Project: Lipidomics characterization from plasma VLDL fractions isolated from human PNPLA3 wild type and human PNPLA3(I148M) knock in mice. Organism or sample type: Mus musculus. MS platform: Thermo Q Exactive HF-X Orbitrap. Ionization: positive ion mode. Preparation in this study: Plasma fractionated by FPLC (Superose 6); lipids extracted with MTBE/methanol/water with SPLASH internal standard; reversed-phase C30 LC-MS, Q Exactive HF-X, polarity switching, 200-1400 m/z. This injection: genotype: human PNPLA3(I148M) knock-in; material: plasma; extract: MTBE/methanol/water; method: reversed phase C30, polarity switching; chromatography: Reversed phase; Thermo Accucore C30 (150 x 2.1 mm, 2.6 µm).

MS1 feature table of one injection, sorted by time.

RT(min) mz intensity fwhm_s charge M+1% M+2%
19.42 278.2689 1.4e5 26 - - -
19.42 249.1331 1.3e5 10 - - -
19.42 477.4783 1.2e5 34 - - -
19.42 814.7153 1.2e5 10 - - -
19.42 235.1916 1.1e5 23 - - -
19.42 226.1550 1.1e5 5 - - -
19.42 333.2397 1.1e5 19 - - -
19.44 378.3211 1.6e5 12 - - -
19.44 353.2297 1.3e5 12 - - -
19.44 279.1574 1.2e5 9 - - -
19.44 518.2598 9.9e4 8 - - -
19.48 220.1057 1.4e5 26 - - -
19.48 321.2642 1.3e5 20 - - -
19.48 335.2191 1.2e5 9 - - -
19.50 458.3394 1.5e5 27 - - -
19.50 277.2021 1.5e5 9 - - -
19.50 224.8196 1.4e5 19 - - -
19.50 499.4039 1.0e5 6 - - -
19.51 224.1500 1.8e5 43 - - -
19.51 241.0696 1.4e5 86 - - -
19.53 453.3982 1.6e5 35 - - -
19.53 617.6346 1.4e5 21 - - -
19.53 288.1302 1.3e5 8 - - -
19.53 1071.9403 1.1e5 8 - - -
19.53 216.1456 1.1e5 7 - - -
19.53 251.1254 9.9e4 8 - - -
19.54 761.6710 1.6e5 12 - - -
19.54 266.1475 1.5e5 63 - - -
19.54 562.5756 1.4e5 54 - - -
19.54 419.3149 1.4e5 23 - - -
19.54 407.3348 1.2e5 56 - - -
19.56 689.6435 1.7e5 76 - - -
19.56 248.1868 1.4e5 47 - - -
19.56 267.1930 1.1e5 23 - - -
19.57 202.1438 1.6e5 286 - - -
19.59 947.7102 2.2e5 5 - - -
19.59 293.2086 1.7e5 42 - - -
19.59 866.7242 1.7e5 19 - - -
19.59 240.1899 1.4e5 3 - - -
19.59 272.1856 1.3e5 21 - - -
19.59 294.2277 1.2e5 17 - - -
19.59 343.1538 1.2e5 11 - - -
19.60 408.3323 1.7e5 23 - - -
19.60 381.3404 1.4e5 24 - - -
19.60 338.1079 1.4e5 22 - - -
19.60 210.0985 1.3e5 45 - - -
19.60 367.1710 1.3e5 19 - - -
19.60 647.6274 1.2e5 5 - - -
19.60 305.1572 1.1e5 4 - - -
19.62 235.1552 2.6e5 323 - - -
19.62 392.2879 1.3e5 58 - - -
19.62 293.1968 1.3e5 10 - - -
19.62 245.1608 1.3e5 13 - - -
19.62 240.1080 1.2e5 20 - - -
19.62 325.2599 1.0e5 5 - - -
19.62 535.5022 1.0e5 9 - - -
19.63 248.1241 1.9e5 272 - - -
19.63 271.1765 1.7e5 99 - - -
19.63 264.1810 1.5e5 38 - - -
19.63 531.5255 1.2e5 37 - - -
19.63 295.2241 1.2e5 16 - - -
19.63 354.2852 1.1e5 4 - - -
19.65 304.1212 1.4e5 14 - - -
19.69 986.8896 3.1e5 136 - - -
19.69 816.7103 2.7e5 8 1 55 -
19.69 476.3070 1.2e5 17 - - -
19.69 743.6778 1.1e5 11 - - -
19.70 254.1610 1.8e5 464 - - -
19.70 341.2299 1.4e5 81 - - -
19.70 894.7437 1.3e5 11 - - -
19.70 257.1143 1.1e5 11 - - -
19.72 266.1728 2.7e5 136 - - -
19.72 791.6919 1.7e5 25 - - -
19.72 466.3757 1.4e5 13 - - -
19.72 270.1559 1.4e5 21 - - -
19.72 278.2689 1.2e5 9 - - -
19.72 251.1252 1.2e5 10 - - -
19.73 222.1348 1.3e5 11 - - -
19.73 204.1240 1.2e5 9 - - -
19.78 409.3121 3.2e5 195 - - -
19.78 335.9781 1.7e5 33 - - -
19.78 672.5261 1.5e5 8 - - -
19.78 281.1597 1.4e5 26 - - -
19.78 513.4196 1.3e5 7 - - -
19.78 499.4035 1.2e5 13 - - -
19.78 266.2226 1.2e5 8 - - -
19.79 221.1759 2.0e5 387 - - -
19.79 633.6301 2.0e5 184 - - -
19.79 204.1595 1.7e5 403 - - -
19.79 360.1804 1.7e5 39 - - -
19.79 483.2720 1.5e5 44 - - -
19.79 218.1081 1.4e5 34 - - -
19.79 249.1463 1.2e5 9 - - -
19.79 262.0503 1.2e5 18 - - -
19.79 263.2229 1.2e5 12 - - -
19.81 974.7305 1.7e5 4 - - -
19.81 373.1832 1.5e5 10 - - -
19.81 766.7172 1.5e5 63 - - -
19.81 381.3403 1.4e5 5 - - -
19.81 275.1465 1.3e5 14 - - -
19.81 429.3187 1.3e5 6 - - -
19.81 217.1198 1.3e5 28 - - -
19.81 251.2231 1.2e5 14 - - -
19.81 518.2601 1.1e5 13 - - -
19.82 321.2643 1.5e5 45 - - -
19.82 201.1234 1.4e5 10 - - -
19.82 276.1568 1.3e5 15 - - -
19.84 272.9697 2.0e5 108 - - -
19.84 293.1968 1.4e5 8 - - -
19.84 686.6558 1.4e5 25 - - -
19.84 337.1604 1.4e5 84 - - -
19.84 301.1262 1.3e5 11 - - -
19.85 295.1877 2.5e5 484 - - -
19.85 551.2408 2.1e5 132 - - -
19.85 235.1915 1.2e5 9 - - -
19.85 669.6289 1.2e5 11 - - -
19.85 477.4783 1.1e5 7 - - -
19.87 224.8189 1.2e5 16 - - -
19.88 311.1445 1.7e5 198 - - -
19.88 248.1120 1.7e5 19 - - -
19.88 875.7550 1.4e5 15 - - -
19.88 278.2690 1.3e5 19 - - -
19.90 873.6950 3.0e5 11 1 73 -
19.90 843.7272 2.1e5 19 - - -
19.90 257.1360 1.8e5 426 - - -
19.90 989.7935 1.8e5 5 - - -
19.90 255.1450 1.8e5 106 - - -
19.90 279.1575 1.4e5 15 - - -
19.90 746.6610 1.4e5 7 - - -
19.90 220.1057 1.3e5 4 - - -
19.90 245.1608 1.1e5 5 - - -
19.90 329.1570 1.1e5 10 - - -
19.91 341.2661 3.8e5 220 - - -
19.91 265.2022 1.9e5 201 - - -
19.91 231.1201 1.9e5 348 - - -
19.91 897.6957 1.8e5 3 - - -
19.91 212.1394 1.3e5 9 - - -
19.92 384.3473 1.8e5 431 - - -
19.92 761.6720 1.4e5 10 - - -
19.92 228.1456 1.3e5 29 - - -
19.92 240.1899 1.3e5 23 - - -
19.92 338.1079 1.2e5 10 - - -
19.94 942.7550 2.8e5 5 1 68 -
19.94 816.7097 1.9e5 4 - - -
19.94 751.6329 1.7e5 117 - - -
19.94 270.1424 1.6e5 35 - - -
19.94 261.1962 1.6e5 39 - - -
19.94 339.2139 1.4e5 62 - - -
19.94 343.2456 1.3e5 13 - - -
19.94 243.1816 1.3e5 18 - - -
19.95 263.1492 1.9e5 117 - - -
19.95 311.2557 1.8e5 282 - - -
19.95 258.1561 1.7e5 50 - - -
19.95 513.4200 1.3e5 11 - - -
19.95 510.4036 1.2e5 11 - - -
19.97 496.3849 1.5e5 32 - - -
19.97 497.4244 1.1e5 9 - - -
19.98 859.7621 1.5e5 8 - - -
20.00 965.7925 2.1e5 13 - - -
20.00 217.1197 1.3e5 10 - - -
20.01 215.0791 4.1e5 157 - - -
20.01 215.1755 1.6e5 19 - - -
20.03 877.7835 2.5e5 4 - - -
20.03 265.1327 1.6e5 30 - - -
20.03 381.3403 1.4e5 7 - - -
20.03 360.3238 1.3e5 19 - - -
20.04 212.1758 1.3e5 5 - - -
20.06 801.4945 1.6e5 40 - - -
20.06 245.1171 1.0e5 6 - - -
20.06 294.2280 9.8e4 11 - - -
20.07 210.1602 1.8e5 419 - - -
20.07 761.6725 1.6e5 8 - - -
20.07 222.1347 1.5e5 11 - - -
20.08 770.6904 2.0e5 116 - - -
20.08 220.1057 1.6e5 18 - - -
20.08 331.2090 1.6e5 37 - - -
20.08 432.2383 1.6e5 20 - - -
20.08 210.0850 1.2e5 9 - - -
20.10 277.2021 1.2e5 19 - - -
20.10 897.7650 1.2e5 7 - - -
20.10 668.6179 1.2e5 5 - - -
20.10 746.5628 1.1e5 5 - - -
20.11 873.6950 3.8e5 9 1 64 -
20.11 265.0035 1.5e5 5 - - -
20.11 224.8200 1.4e5 9 - - -
20.11 230.2479 1.4e5 11 - - -
20.11 392.2878 1.3e5 4 - - -
20.11 224.1499 1.3e5 3 - - -
20.13 994.7867 4.4e5 5 1 70 33
20.14 923.7136 2.5e5 4 - - -
20.14 278.1600 1.8e5 23 - - -
20.14 235.1178 1.4e5 14 - - -
20.16 842.7239 3.9e5 7 1 54 -
20.16 973.7264 3.2e5 4 1 72 -
20.16 272.1548 2.6e5 257 - - -
20.16 414.2697 1.8e5 65 - - -
20.16 244.1404 1.6e5 7 - - -
20.16 293.1970 1.6e5 16 - - -
20.16 419.3150 1.4e5 16 - - -
20.16 240.1531 1.3e5 9 - - -
20.16 325.2597 1.3e5 8 - - -
20.16 475.3934 1.2e5 15 - - -
20.16 339.2506 1.2e5 14 - - -
20.16 323.2189 1.1e5 12 - - -
20.16 211.1441 1.1e5 5 - - -
20.17 226.9515 3.2e5 298 - - -
20.17 240.1080 1.5e5 32 - - -
20.17 286.2377 1.5e5 19 - - -
20.17 407.3351 1.5e5 5 - - -
20.17 261.2424 1.4e5 43 - - -
20.19 313.1167 2.4e5 220 - - -
20.19 214.1801 1.8e5 102 - - -
20.19 353.2296 1.5e5 14 - - -
20.19 444.3236 1.5e5 78 - - -
20.20 823.6792 2.7e5 16 1 59 -
20.20 814.7147 2.0e5 47 - - -
20.20 309.2034 1.9e5 119 - - -
20.20 928.7337 1.2e5 4 - - -
20.20 659.5137 1.1e5 8 - - -
20.22 213.1096 3.5e5 298 - - -
20.22 906.7556 3.1e5 4 1 55 -
20.22 877.7837 2.7e5 4 - - -
20.22 432.2806 1.9e5 342 - - -
20.22 882.7469 1.8e5 5 - - -
20.22 689.6427 1.6e5 25 - - -
20.22 341.1570 1.5e5 24 - - -
20.22 713.6567 1.4e5 15 - - -
20.23 680.5788 3.2e5 142 - - -
20.23 204.1240 1.6e5 32 - - -
20.23 466.3753 1.6e5 14 - - -
20.23 337.1602 1.4e5 18 - - -
20.23 477.4781 1.2e5 14 - - -
20.25 513.4193 1.4e5 6 - - -
20.25 293.1722 1.3e5 27 - - -
20.26 249.1707 2.3e5 137 - - -
20.26 408.3323 1.7e5 47 - - -
20.26 258.1560 1.3e5 6 - - -
20.27 915.7767 2.0e5 13 1 67 -
20.27 483.2721 1.5e5 13 - - -
20.27 243.1815 1.3e5 10 - - -
20.27 248.1119 1.2e5 11 - - -
20.29 282.1175 1.8e5 67 - - -
20.30 224.1500 2.1e5 31 - - -
20.30 219.0859 2.0e5 215 - - -
20.30 267.1569 1.8e5 338 - - -
20.30 381.1495 1.8e5 86 - - -
20.30 744.6741 1.7e5 15 - - -
20.30 214.0499 1.5e5 11 - - -
20.30 329.1569 1.4e5 18 - - -
20.30 267.0979 1.1e5 6 - - -
20.32 443.1831 3.5e5 158 - - -
20.32 392.3134 3.3e5 135 - - -
20.32 739.5723 3.1e5 173 - - -
20.32 283.2243 3.0e5 323 - - -
20.32 212.1587 2.4e5 475 - - -
20.32 891.6842 2.1e5 5 - - -
20.32 679.6352 2.0e5 128 - - -
20.32 320.2558 1.9e5 44 - - -
20.32 263.1866 1.6e5 20 - - -
20.32 406.2930 1.5e5 48 - - -
20.32 765.7198 1.4e5 22 - - -
20.32 975.7416 1.3e5 6 - - -
20.33 965.7923 3.8e5 11 1 74 -
20.33 240.1706 2.2e5 124 - - -
20.33 268.1761 2.0e5 288 - - -
20.33 628.4999 1.7e5 13 - - -
20.33 281.1597 1.5e5 14 - - -
20.33 880.7184 1.4e5 5 - - -
20.33 735.6379 1.3e5 9 - - -
20.33 264.1810 1.3e5 13 - - -
20.35 949.7264 3.8e5 6 1 63 -
20.35 210.0850 1.7e5 14 - - -
20.35 798.7211 1.1e5 7 - - -
20.36 267.1435 1.5e5 12 - - -
20.36 440.3138 1.2e5 7 - - -
20.38 766.7173 1.8e5 29 - - -
20.38 365.1924 1.3e5 22 - - -
20.38 293.2084 1.3e5 6 - - -
20.39 917.6990 3.4e5 7 1 50 -
20.42 209.1648 1.6e5 66 - - -
20.44 437.1934 2.1e5 144 - - -
20.44 287.1466 2.1e5 140 - - -
20.44 563.5340 1.5e5 3 - - -
20.45 619.5962 2.6e5 107 - - -
20.45 381.3404 1.3e5 11 - - -
20.46 268.1021 2.1e5 185 - - -
20.46 278.1602 1.7e5 20 - - -
20.48 967.7167 2.2e5 4 - - -
20.48 308.2432 2.2e5 153 - - -
20.48 213.1710 1.8e5 33 - - -
20.48 212.1758 1.8e5 23 - - -
20.48 261.1961 1.5e5 23 - - -
20.48 240.1530 1.5e5 20 - - -
20.48 392.2879 1.4e5 10 - - -
20.48 791.6903 1.4e5 10 - - -
20.49 908.7712 3.7e5 8 1 64 -
20.49 309.1305 2.0e5 249 - - -
20.51 832.7393 4.0e5 8 1 74 -
20.51 973.8034 3.9e5 8 1 56 -
20.51 230.1874 3.6e5 5 - - -
20.51 963.8135 3.4e5 4 1 69 -
20.51 350.2663 3.4e5 189 - - -
20.51 987.8121 3.3e5 3 1 87 -
20.51 223.1918 3.1e5 587 - - -
20.51 248.0454 2.8e5 158 - - -
20.51 230.1947 2.5e5 4 - - -
20.51 806.7237 2.4e5 12 1 74 -
20.51 294.1550 2.1e5 331 - - -
20.51 230.4384 2.1e5 4 - - -
20.51 571.4616 2.1e5 24 - - -
20.51 931.9169 2.0e5 5 - - -
20.51 453.3252 1.9e5 27 - - -
20.51 261.2424 1.8e5 28 - - -
20.51 246.1203 1.7e5 230 - - -
20.51 438.2273 1.6e5 11 - - -
20.51 251.1252 1.5e5 10 - - -
20.51 496.3847 1.4e5 9 - - -
20.51 215.1390 1.4e5 11 - - -
20.51 325.2598 1.4e5 13 - - -
20.51 210.0985 1.4e5 42 - - -
20.51 477.4783 1.3e5 12 - - -
20.52 227.1002 3.1e5 146 - - -
20.52 278.2689 2.0e5 26 - - -
20.52 277.2020 1.8e5 11 - - -
20.52 343.2456 1.6e5 29 - - -
20.52 1039.7695 1.5e5 4 - - -
20.52 240.1083 1.2e5 5 - - -
20.54 973.8654 4.0e5 8 1 78 -
20.54 637.6251 1.7e5 23 - - -
20.54 419.3149 1.4e5 6 - - -
20.55 221.1012 2.2e5 159 - - -
20.55 280.1760 2.1e5 157 - - -
20.55 746.6610 2.0e5 31 - - -
20.55 432.2805 1.9e5 14 - - -
20.55 215.1755 1.8e5 26 - - -
20.55 408.3323 1.7e5 6 - - -
20.57 972.8019 4.2e5 9 - - -
20.57 311.1827 1.8e5 134 - - -
20.57 475.3929 1.1e5 5 - - -
20.58 863.7107 2.8e5 6 - - -
20.58 469.3933 1.7e5 16 - - -
20.58 291.2539 1.6e5 12 - - -
20.58 425.2871 1.6e5 12 - - -
20.58 341.2299 1.3e5 6 - - -
20.60 277.1405 2.7e5 244 - - -
20.60 726.6115 2.0e5 18 - - -
20.61 443.3344 3.6e5 230 - - -
20.61 222.1348 2.0e5 26 - - -
20.61 286.2376 1.7e5 8 - - -
20.61 257.1361 1.2e5 5 - - -
20.63 231.1199 1.8e5 27 - - -
20.63 214.1802 1.7e5 12 - - -
20.63 321.2643 1.5e5 13 - - -
20.63 341.1569 1.4e5 15 - - -
20.64 414.2697 1.4e5 14 - - -
20.66 241.1294 2.3e5 157 - - -
20.66 244.1404 1.9e5 29 - - -
20.66 294.9389 1.7e5 15 - - -
20.66 407.3350 1.6e5 10 - - -
20.66 252.1811 1.6e5 14 - - -
20.66 689.6430 1.5e5 7 - - -
20.66 293.1720 1.3e5 10 - - -
20.66 364.3052 1.2e5 5 - - -
20.67 437.1933 2.2e5 11 - - -
20.67 1071.9404 2.1e5 16 - - -
20.67 282.1174 2.0e5 14 - - -
20.67 615.4877 1.6e5 10 - - -
20.67 281.1721 1.4e5 9 - - -
20.67 353.2295 1.3e5 7 - - -
20.69 722.5891 4.5e5 158 - - -
20.69 917.7011 4.0e5 6 1 59 -
20.69 207.0853 2.9e5 144 - - -
20.69 281.1221 2.7e5 158 - - -
20.69 455.3774 2.5e5 156 - - -
20.69 943.7168 2.4e5 8 - - -
20.69 647.6276 2.1e5 62 - - -
20.69 452.3583 2.1e5 11 - - -
20.69 231.1350 2.1e5 163 - - -
20.69 239.0802 2.1e5 26 - - -
20.69 313.9962 2.1e5 90 - - -
20.69 311.2556 1.9e5 36 - - -
20.69 212.1395 1.9e5 18 - - -
20.69 267.1567 1.9e5 16 - - -
20.69 343.2455 1.7e5 7 - - -
20.69 420.3320 1.6e5 36 - - -
20.70 717.6140 2.5e5 58 - - -
20.70 248.1353 2.4e5 68 - - -
20.70 309.2278 2.4e5 135 - - -
20.70 365.1921 1.5e5 6 - - -
20.70 254.1611 1.5e5 16 - - -
20.71 882.7547 2.6e5 4 - - -
20.71 337.2344 2.2e5 205 - - -
20.71 268.1398 2.2e5 81 - - -
20.71 210.1795 1.6e5 11 - - -
20.73 323.2189 1.7e5 9 - - -
20.74 331.2090 1.3e5 16 - - -
20.76 279.1063 3.1e5 149 - - -
20.76 340.3322 2.6e5 47 - - -
20.76 341.1118 1.5e5 7 - - -
20.77 867.6841 4.3e5 7 1 54 -
